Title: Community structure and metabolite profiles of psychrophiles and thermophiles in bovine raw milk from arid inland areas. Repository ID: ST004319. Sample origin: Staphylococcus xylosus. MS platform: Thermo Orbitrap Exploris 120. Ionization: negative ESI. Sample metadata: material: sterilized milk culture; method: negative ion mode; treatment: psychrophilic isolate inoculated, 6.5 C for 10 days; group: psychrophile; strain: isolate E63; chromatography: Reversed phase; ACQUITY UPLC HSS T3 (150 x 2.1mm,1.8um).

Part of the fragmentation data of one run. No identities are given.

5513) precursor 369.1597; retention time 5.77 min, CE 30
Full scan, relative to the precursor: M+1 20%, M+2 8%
pk 68.9037 81.6
pk 76.9453 77.5
pk 141.9319 100.0

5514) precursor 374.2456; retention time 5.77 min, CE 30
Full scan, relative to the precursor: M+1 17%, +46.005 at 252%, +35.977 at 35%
pk 62.9734 0.5
pk 374.2458 100.0

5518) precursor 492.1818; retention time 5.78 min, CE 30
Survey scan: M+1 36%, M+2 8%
pk 82.0534 13.2
pk 108.0350 14.1
pk 116.9293 55.9
pk 339.3571 13.6
pk 368.2682 14.1
pk 433.2644 100.0
pk 434.2680 55.3

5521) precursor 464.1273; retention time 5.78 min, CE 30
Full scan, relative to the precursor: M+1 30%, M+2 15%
pk 61.9885 100.0
pk 419.0537 3.6

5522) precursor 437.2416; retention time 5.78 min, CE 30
pk 61.9885 81.0
pk 83.9220 8.6
pk 120.9607 44.4
pk 188.1755 6.4
pk 269.0347 100.0
pk 270.0357 12.3

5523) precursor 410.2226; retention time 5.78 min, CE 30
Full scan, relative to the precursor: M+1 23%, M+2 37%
pk 78.9592 22.2
pk 152.9963 100.0
pk 334.2478 12.4
pk 391.2344 60.0
pk 392.2397 43.3

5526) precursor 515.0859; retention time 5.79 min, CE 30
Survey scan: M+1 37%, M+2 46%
pk 347.0118 100.0
pk 348.0119 9.8
pk 461.0988 20.2

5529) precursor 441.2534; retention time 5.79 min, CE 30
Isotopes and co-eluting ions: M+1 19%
pk 71.0968 1.2
pk 96.9606 2.9
pk 349.7822 1.0
pk 441.2540 100.0

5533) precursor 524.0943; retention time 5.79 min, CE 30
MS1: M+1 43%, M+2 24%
pk 61.9885 100.0
pk 95.9722 6.6
pk 391.2344 49.0
pk 392.2407 14.9

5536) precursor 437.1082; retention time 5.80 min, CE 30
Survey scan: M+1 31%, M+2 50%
pk 61.9885 75.6
pk 120.9603 11.3
pk 269.0346 100.0
pk 270.0371 7.8
pk 401.1359 7.1

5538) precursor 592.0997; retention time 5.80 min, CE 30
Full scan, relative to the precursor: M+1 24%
pk 74.7624 98.8
pk 126.2631 88.3
pk 199.7770 100.0
pk 253.9306 98.4
pk 414.5958 95.8
pk 502.8066 93.0

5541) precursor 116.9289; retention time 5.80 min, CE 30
pk 99.9260 2.2
pk 116.9289 100.0

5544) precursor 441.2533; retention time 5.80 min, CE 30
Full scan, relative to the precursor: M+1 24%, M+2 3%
pk 96.9604 6.8
pk 247.4010 1.9
pk 350.6683 2.2
pk 441.2538 100.0

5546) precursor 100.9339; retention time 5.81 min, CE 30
pk 59.0140 0.6
pk 73.0297 1.2
pk 100.9339 100.0

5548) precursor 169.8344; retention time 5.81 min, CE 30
pk 113.9294 5.8
pk 125.0252 25.8
pk 132.8678 34.4
pk 134.8659 100.0
pk 169.8338 30.8

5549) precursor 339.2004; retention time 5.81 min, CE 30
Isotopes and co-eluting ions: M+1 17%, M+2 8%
pk 66.7012 3.2
pk 135.7917 3.3
pk 149.2105 3.2
pk 154.4327 3.5
pk 194.2685 3.5
pk 198.4368 3.2
pk 227.6228 3.5
pk 242.2105 3.4
pk 339.2005 100.0

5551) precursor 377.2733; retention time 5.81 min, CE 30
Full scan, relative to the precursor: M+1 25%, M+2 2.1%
pk 78.7248 75.7
pk 116.9292 100.0
pk 136.5288 93.3
pk 243.8371 95.1

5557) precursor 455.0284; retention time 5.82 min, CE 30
pk 52.0702 6.3
pk 121.9842 7.1
pk 149.1694 6.1
pk 165.1682 6.3
pk 231.0864 6.8
pk 391.2361 92.5
pk 409.2456 100.0

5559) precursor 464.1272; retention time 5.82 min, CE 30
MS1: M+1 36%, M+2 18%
pk 58.2643 6.9
pk 61.9885 100.0
pk 66.5837 8.1
pk 81.6561 7.4
pk 82.7195 6.3
pk 86.9941 6.8
pk 88.6788 7.7
pk 100.0419 6.7
pk 133.5847 7.3
pk 332.5562 6.5

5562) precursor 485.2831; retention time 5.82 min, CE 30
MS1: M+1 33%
pk 53.9213 3.8
pk 485.2835 100.0

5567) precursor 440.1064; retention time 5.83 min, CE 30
pk 127.8494 46.6
pk 173.9712 37.0
pk 266.0729 47.7
pk 269.0348 100.0
pk 270.0373 57.6
pk 278.7150 43.7

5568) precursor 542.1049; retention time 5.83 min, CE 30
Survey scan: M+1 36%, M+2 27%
pk 61.9885 100.0
pk 246.8685 7.6
pk 276.8781 9.0
pk 477.9409 7.6

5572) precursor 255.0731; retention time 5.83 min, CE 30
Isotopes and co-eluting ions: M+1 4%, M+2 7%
pk 50.3428 73.6
pk 51.0215 83.9
pk 96.7051 97.3
pk 104.0005 83.8
pk 108.6665 88.5
pk 110.4144 84.2
pk 133.3646 100.0
pk 181.5484 87.4

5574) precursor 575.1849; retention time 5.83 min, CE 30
pk 129.0567 7.3
pk 173.0461 38.5
pk 274.8814 100.0
pk 275.8815 12.5
pk 369.0547 6.6
pk 388.9685 70.6
pk 389.9693 6.1
pk 406.9779 15.5

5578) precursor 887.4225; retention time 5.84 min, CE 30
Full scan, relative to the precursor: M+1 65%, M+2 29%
pk 485.2834 100.0
pk 486.2863 9.5

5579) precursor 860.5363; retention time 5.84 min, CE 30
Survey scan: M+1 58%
pk 168.0433 14.2
pk 283.2653 4.1
pk 307.2654 3.9
pk 308.2680 4.6
pk 309.2794 5.1
pk 485.1928 3.5
pk 485.2834 100.0
pk 486.2853 10.5
pk 799.6665 37.9
pk 800.6720 20.1

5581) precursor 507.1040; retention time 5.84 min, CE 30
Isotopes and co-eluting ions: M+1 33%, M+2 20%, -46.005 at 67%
pk 329.0007 4.9
pk 347.0123 3.3
pk 461.0989 100.0
pk 462.0996 16.4

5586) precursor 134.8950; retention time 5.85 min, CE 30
pk 134.0479 1.1
pk 134.8674 6.5
pk 134.8951 100.0
pk 134.9163 0.6
pk 134.9220 0.6
pk 134.9395 0.5

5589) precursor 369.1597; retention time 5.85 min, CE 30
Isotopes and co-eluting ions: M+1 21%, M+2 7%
pk 66.4277 64.0
pk 78.3148 66.2
pk 168.3454 64.1
pk 168.9899 100.0
pk 330.4958 74.3

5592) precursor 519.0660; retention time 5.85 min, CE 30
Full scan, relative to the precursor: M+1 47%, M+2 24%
pk 250.3032 23.2
pk 267.0035 21.8
pk 319.9459 22.8
pk 347.0127 50.1
pk 348.0141 48.6
pk 349.0105 100.0
pk 463.0969 34.7
